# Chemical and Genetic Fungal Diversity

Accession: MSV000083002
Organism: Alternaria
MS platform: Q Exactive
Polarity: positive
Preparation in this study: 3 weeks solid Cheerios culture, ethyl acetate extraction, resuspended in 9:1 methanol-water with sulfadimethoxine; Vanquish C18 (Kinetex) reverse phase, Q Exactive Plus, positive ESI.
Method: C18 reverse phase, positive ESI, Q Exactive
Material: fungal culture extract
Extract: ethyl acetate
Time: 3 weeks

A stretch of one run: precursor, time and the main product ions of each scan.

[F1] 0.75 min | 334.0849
158.9741:10 159.0916:2 176.9843:5 224.0370:2 227.1062:3 252.0310:6 257.0808:2 269.1173:5 270.0425:77 271.0461:6 288.0530:82 289.0573:6 293.0584:100 294.0652:8 311.0690:31 312.0735:2 334.0845:6

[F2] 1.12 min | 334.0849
158.9739:9 176.9845:4 252.0309:7 270.0424:63 271.0466:4 288.0529:73 289.0569:5 293.0583:100 294.0656:7 311.0688:24 312.0733:2 334.0858:5

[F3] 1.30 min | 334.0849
158.9740:9 176.9847:5 224.0358:2 252.0314:7 270.0424:73 271.0457:5 288.0529:81 289.0563:6 293.0583:100 294.0653:8 311.0688:26 334.0859:7

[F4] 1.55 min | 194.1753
69.0456:3 81.0699:2 89.0597:4 93.0700:2 98.0713:3 110.0600:5 135.0441:17 149.0600:3 152.0705:3 165.0884:100 176.0703:3 177.0545:8 177.1032:2

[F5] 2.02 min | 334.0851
149.0596:2 158.9741:8 176.9847:4 220.9899:4 224.0374:2 239.0003:3 244.0055:4 251.0003:2 252.0304:6 270.0424:66 271.0471:5 274.0161:3 288.0531:80 289.0571:5 293.0584:100 294.0658:7 311.0690:27 312.0745:3 334.0857:6

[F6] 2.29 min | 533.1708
112.9912:3 131.0016:4 135.0442:2 149.0124:2 209.0119:3 222.9911:3 263.0592:17 281.0697:25 299.0803:11 309.0646:100 310.0679:8 327.0750:18 350.0910:3 487.1630:4

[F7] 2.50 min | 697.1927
133.0649:2 135.0441:18 146.9738:11 164.9847:4 189.0909:2 202.9794:3 204.9944:7 206.9741:5 218.9741:3 220.9891:3 223.0053:3 261.0209:100 262.0237:8 277.0159:2 279.0314:24 297.0419:41 298.0451:4 319.0412:5 353.0688:6 411.0891:3 425.0682:4 455.0796:11 458.1012:5 473.0893:91 474.0883:13 474.1451:3 503.1363:37 504.1392:6

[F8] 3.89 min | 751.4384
247.1669:27 248.1703:2 387.2139:100 388.2174:14

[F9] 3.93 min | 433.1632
198.1126:3 211.0643:4 229.0749:4 236.0581:4 254.0697:15 263.1618:4 272.0807:100 273.0839:7 273.1792:3 290.0912:26 291.0942:2 295.0963:7 392.0667:5 415.1649:4 433.1676:80

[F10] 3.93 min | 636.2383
124.0393:4 138.0913:2 180.1018:5 278.0501:13 362.0714:2 383.0714:1 400.0743:1 401.0817:2 410.0942:1 415.1348:1 439.1340:14 440.1371:3 442.0850:6 456.1503:5 457.1448:61 458.1471:10 471.1252:1 472.1316:3 579.1680:1 636.2390:100

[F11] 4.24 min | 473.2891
69.0701:35 71.0493:100 83.0856:39 86.0965:35 95.0856:38 97.0648:45 109.0649:36 109.1013:54 111.0806:68 121.1012:38 123.0805:40 173.0963:43 189.0909:61 229.1224:86 237.1278:35 247.1320:77 263.1433:40 272.0809:77 279.1380:37 281.1537:54 289.0719:38 341.1751:40 367.1903:55 385.2018:40 433.1653:97 437.2231:74 455.2411:52 473.2952:45

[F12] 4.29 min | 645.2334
334.9962:2 336.0038:14 345.0166:6 350.0554:3 374.0560:4 392.0664:98 393.0692:10 448.1289:100 449.1314:13

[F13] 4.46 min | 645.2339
336.0038:16 345.0164:6 350.0556:3 374.0560:4 392.0665:93 393.0693:8 448.1290:100 449.1322:12

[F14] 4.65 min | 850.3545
134.0965:9 143.0815:5 238.1552:3 304.1656:5 336.0034:3 345.0164:3 360.0396:3 377.0456:2 378.0506:63 379.0534:10 391.0684:2 392.0665:11 417.2490:17 433.1202:7 434.1134:100 435.1163:19 435.1978:2 437.2158:9 439.2313:14 440.2346:3 653.2498:4 667.2665:4

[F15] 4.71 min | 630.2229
291.0191:3 335.0086:17 336.0084:2 347.0813:13 348.0860:2 377.0546:7 378.0522:3 391.0713:31 392.0721:16 406.0951:6 432.1225:3 433.1182:100 434.1193:15 448.1294:9 570.2139:3

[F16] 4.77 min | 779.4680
177.0524:2 247.1670:34 248.1703:3 386.1017:2 401.2298:100 402.2332:15 583.2059:7

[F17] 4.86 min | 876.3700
336.0039:12 345.0167:4 374.0558:3 390.0706:4 392.0664:85 393.0692:12 446.1341:4 448.1290:100 449.1320:16 679.2643:3 680.2615:3

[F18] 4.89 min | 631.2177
273.0763:4 335.0078:9 336.0048:11 336.0418:2 345.0163:7 347.0808:6 360.0403:4 374.0578:2 377.0512:4 378.0509:67 379.0542:5 391.0708:14 392.0671:54 393.0705:6 406.0944:7 407.0990:8 416.1254:2 432.1252:2 433.1185:46 434.1140:100 435.1166:10 448.1291:44 449.1320:6 571.2180:10 572.2197:3

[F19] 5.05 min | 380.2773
69.0700:6 81.0700:9 93.0700:5 95.0492:11 95.0856:9 107.0856:9 109.1013:14 119.0857:13 121.1012:9 123.0441:13 133.1013:7 145.1013:8 147.1170:8 155.0704:7 159.1171:5 161.1328:5 163.1118:6 175.1483:6 185.1326:7 187.1485:8 189.1644:9 203.1433:10 221.1537:9 235.1327:6 287.2004:6 343.2265:11 361.2379:12 380.2775:100

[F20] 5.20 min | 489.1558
278.9822:3 334.9955:3 336.0037:21 345.0162:10 350.0555:4 374.0556:6 391.0581:3 392.0661:100 393.0689:12 419.0896:2 448.1286:83 449.1317:13

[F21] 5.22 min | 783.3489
212.9718:8 230.9824:9 270.0421:6 276.0795:4 278.0964:63 279.1015:11 288.0527:6 311.0443:8 312.0526:11 313.0603:16 319.1231:5 325.0604:6 332.1429:7 333.1508:25 343.0711:10 350.1536:31 351.1613:100 352.1328:29 352.1666:8 353.1354:5 365.0551:7 391.0707:6 392.0703:4 406.1800:5 424.1904:36 425.1961:12 549.2387:6 586.2465:4

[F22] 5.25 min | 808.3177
307.0138:7 335.0076:4 336.0042:12 345.0163:4 363.0751:3 370.1224:2 374.0580:4 390.0715:5 391.0710:15 392.0670:86 393.0694:12 432.0954:2 443.2406:8 444.2415:2 446.1347:6 448.1291:100 449.1323:19 471.1696:2 498.1610:2 567.2344:2 593.2043:4 611.2168:36 612.2202:8

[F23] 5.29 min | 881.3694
85.0284:5 91.0391:5 97.0285:3 314.1870:6 326.0560:6 336.0040:13 345.0160:5 374.0556:4 392.0665:100 393.0695:13 448.1292:94 449.1322:16 521.2258:5 535.1890:9 549.2086:9 563.2197:5 577.2352:9 578.2428:10 593.1943:10 604.2224:4 607.2115:6 622.2328:87 623.2361:22 640.2441:9 654.2227:5 666.2551:5 684.2681:23 685.2715:6

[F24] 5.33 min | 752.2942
336.0038:3 392.0664:18 393.0688:2 448.1290:17 449.1319:2 526.1888:4 540.1678:3 554.1838:17 555.1907:100 556.1938:19

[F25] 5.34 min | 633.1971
220.0945:3 243.1360:4 296.0467:10 297.0542:9 336.0008:3 342.0518:4 373.0577:4 378.0502:7 379.0542:9 390.0890:4 392.0640:16 392.1059:3 393.0689:8 401.0519:3 413.0529:4 418.0833:12 434.1178:6 435.1164:14 436.0931:41 437.0964:6 445.0432:3 448.1291:16 449.1321:9 450.1353:2 493.1521:3 494.1602:5 605.2054:2 633.1990:100

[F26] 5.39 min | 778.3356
229.0671:10 274.0647:7 275.0713:7 276.0804:25 277.0883:46 294.0912:17 295.0984:12 309.0783:24 352.1122:6 371.1303:11 392.0663:10 398.1174:29 399.1239:16 414.1129:4 416.1281:21 417.1356:100 418.1387:13 434.1383:6 435.1461:40 436.1495:6 448.1283:12 458.1622:9 554.1601:4 556.1751:12 638.2900:4 760.3248:10 761.3288:4 778.3359:57

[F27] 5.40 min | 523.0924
328.0009:1 343.9951:1 345.0054:4 346.0128:3 362.0081:11 363.0150:4 397.0248:4 402.0392:2 411.0148:8 424.0116:2 425.0188:2 428.0188:4 438.0268:1 439.0358:2 452.0440:1 466.0219:5 467.0297:55 468.0326:6 494.0526:1 523.0927:100

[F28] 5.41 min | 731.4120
163.0366:14 229.1564:16 245.1513:26 246.1550:2 369.2036:64 370.2071:9 385.1984:100 386.2019:14

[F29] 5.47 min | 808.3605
230.9826:3 242.0752:8 288.0520:4 336.0037:15 345.0169:5 358.1098:14 359.1158:3 373.1329:4 374.0595:5 390.0654:5 391.0693:5 392.0665:100 393.0689:16 399.1490:6 405.0816:4 406.0938:27 407.0958:4 423.1436:3 439.1803:17 448.1289:92 449.1318:18 457.1916:6 462.1444:4 495.1709:6 593.2459:3 596.2308:4 611.2533:68 612.2573:17

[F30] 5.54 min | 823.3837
274.0645:2 276.0807:3 294.0911:2 336.0040:9 345.0166:3 374.0565:3 392.0665:75 393.0691:10 398.1159:3 406.0940:3 419.1753:5 420.1782:5 430.1443:7 448.1290:100 449.1322:15 473.1863:4 625.2352:2 627.2481:11

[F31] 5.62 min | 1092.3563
278.9822:2 334.9954:2 336.0036:17 345.0163:7 350.0553:3 374.0558:5 392.0660:92 393.0688:9 448.1285:100 449.1315:10

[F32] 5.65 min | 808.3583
242.0752:2 336.0038:11 345.0165:4 358.1105:3 374.0566:3 390.0661:2 392.0663:86 393.0689:12 406.0943:17 407.0976:2 439.1806:6 448.1288:100 449.1316:16 457.1912:4 512.1729:5 513.1783:4 542.1837:2 545.1702:3 581.2437:2 593.2432:3 611.2530:27 612.2562:6

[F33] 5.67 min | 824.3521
60.0447:7 274.0648:10 276.0803:11 290.0591:4 292.0749:4 294.0912:10 316.2845:15 317.1075:3 317.2876:5 336.0037:7 352.1118:8 370.1227:8 380.1075:5 390.0659:6 392.0663:51 393.0690:10 398.1170:23 399.1205:3 399.2133:5 406.0945:23 407.0954:3 430.1437:50 431.1470:9 448.1289:51 449.1323:15 473.1859:15 627.2483:100 628.2518:23

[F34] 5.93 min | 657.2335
60.0447:5 230.0960:2 318.3001:8 319.3037:3 336.0039:13 345.0165:5 374.0562:3 392.0665:88 393.0693:9 405.0735:2 448.1290:100 449.1322:13 460.1292:6 461.1349:2 657.2352:5

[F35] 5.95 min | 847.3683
87.0440:2 145.1012:3 175.1481:6 201.1638:10 229.1950:3 336.0040:14 345.0171:5 350.0558:4 351.0628:3 374.0557:4 392.0664:95 393.0690:10 395.0520:3 403.0563:2 406.0818:3 409.1330:3 432.0976:14 433.1017:3 443.0898:4 448.1291:100 449.1331:17 453.1594:3 476.1241:27 477.1274:4 487.1158:4 606.2388:10 607.2418:2 650.2642:8

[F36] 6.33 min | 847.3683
145.1011:2 175.1482:6 201.1638:9 229.1950:3 336.0038:13 345.0169:5 350.0555:5 351.0630:2 374.0555:4 376.0359:2 392.0662:92 393.0692:10 395.0518:3 406.0813:3 409.1324:2 432.0972:14 433.1006:3 443.0883:4 448.1288:100 449.1329:17 453.1593:3 476.1237:27 477.1272:5 487.1156:4 588.2275:2 606.2385:9 650.2640:7 651.2681:2

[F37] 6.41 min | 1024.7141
88.0757:30 270.2791:3 282.2789:24 283.2825:2 300.2894:34 301.2928:3 326.3052:3 344.3155:100 345.3187:11

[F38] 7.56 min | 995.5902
89.0598:1 199.1329:1 203.0525:1 259.0789:1 347.0946:2 365.1053:3 406.0934:1 421.1313:2 537.3035:25 538.3073:4 699.3548:36 700.3586:7 833.5372:4 834.5396:1 995.5903:100

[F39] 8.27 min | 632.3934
57.0702:2 69.0700:6 81.0699:2 95.0855:3 254.0659:100 255.0693:5 353.2297:15 354.2332:4

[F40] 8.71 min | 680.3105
147.1169:9 175.1482:6 178.0863:8 189.1276:6 201.1640:9 270.0421:9 288.0528:10 336.0764:10 364.0716:14 391.0541:7 412.1569:40 421.1418:14 438.1442:24 440.1889:13 442.2038:10 447.1196:14 448.1283:10 463.1525:6 465.1318:95 466.1348:13 483.2072:11 485.2237:9 512.2089:7 609.2614:100 610.2646:20 637.2931:31 638.2972:7 680.3101:48

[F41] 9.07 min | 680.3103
147.1169:8 189.1275:6 270.0425:9 288.0532:10 336.0766:10 341.0916:6 364.0717:12 391.0547:7 392.1392:6 412.1569:38 421.1419:14 438.1443:24 440.1898:12 442.2039:10 447.1201:12 448.1274:9 463.1512:6 465.1319:98 466.1350:14 483.2063:11 485.2234:10 512.2102:7 609.2615:100 610.2648:21 637.2931:30 638.2973:8 662.3011:6 680.3115:48

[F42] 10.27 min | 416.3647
122.0727:2 134.0965:2 150.0676:28 151.0754:100 152.0827:11 164.0833:5 177.0911:6 191.1068:30 192.1104:3 205.1224:3 416.3648:97

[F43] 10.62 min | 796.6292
57.0702:10 67.0544:2 69.0700:3 81.0700:3 83.0855:3 87.0442:2 89.0598:3 95.0856:3 97.1013:2 109.1013:2 121.0649:4 133.0862:2 147.0805:2 165.0909:2 233.1902:5 277.2164:7 283.2633:100 284.2666:11 309.2789:70 310.2823:8 796.6318:7

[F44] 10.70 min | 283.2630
55.0546:19 57.0702:71 67.0544:24 69.0701:77 71.0856:61 81.0700:71 83.0856:70 85.1012:40 89.0597:29 93.0701:27 95.0856:79 97.0649:34 97.1013:77 107.0855:31 109.1015:42 111.0805:19 111.1168:28 114.0916:17 121.1012:41 123.1171:23 135.1171:44 149.1326:35 163.1486:21 177.0878:24 242.0768:18 247.2424:38 265.2521:33 283.2602:100

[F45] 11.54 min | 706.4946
57.0702:8 184.0735:8 327.0774:6 383.1406:25 384.1447:5 439.2032:61 440.2062:12 495.2660:100 496.2692:23 551.3290:42 552.3327:10 607.3911:36 608.3948:11 663.4532:30 664.4573:11

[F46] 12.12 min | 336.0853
169.9747:5 187.9854:8 206.8913:5 211.0014:9 215.9804:6 229.9595:100 230.8742:5 230.9628:4 231.8739:5 232.8706:14 233.9908:14 238.9961:32 255.8866:4 257.0067:10 271.8691:9 272.8658:16 280.0230:8 289.8795:10 290.0535:7 290.8763:18 294.8848:5 295.0586:30 295.8817:10 312.8955:5 313.0694:48 313.8921:9 314.0706:6 336.0854:49

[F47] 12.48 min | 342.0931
57.0702:3 67.0543:3 81.0699:3 83.0856:2 95.0491:3 95.0854:3 109.1013:10 123.0440:3 163.0753:2 166.9819:5 187.1484:2 189.1637:2 224.8983:3 235.8707:3 254.8489:2 277.0551:6 277.8661:3 278.0504:100 279.0527:11 295.8923:8 296.0605:8 301.0663:11 314.0565:2 318.0806:3 318.9080:3 319.0769:57 320.0803:6 342.0930:10
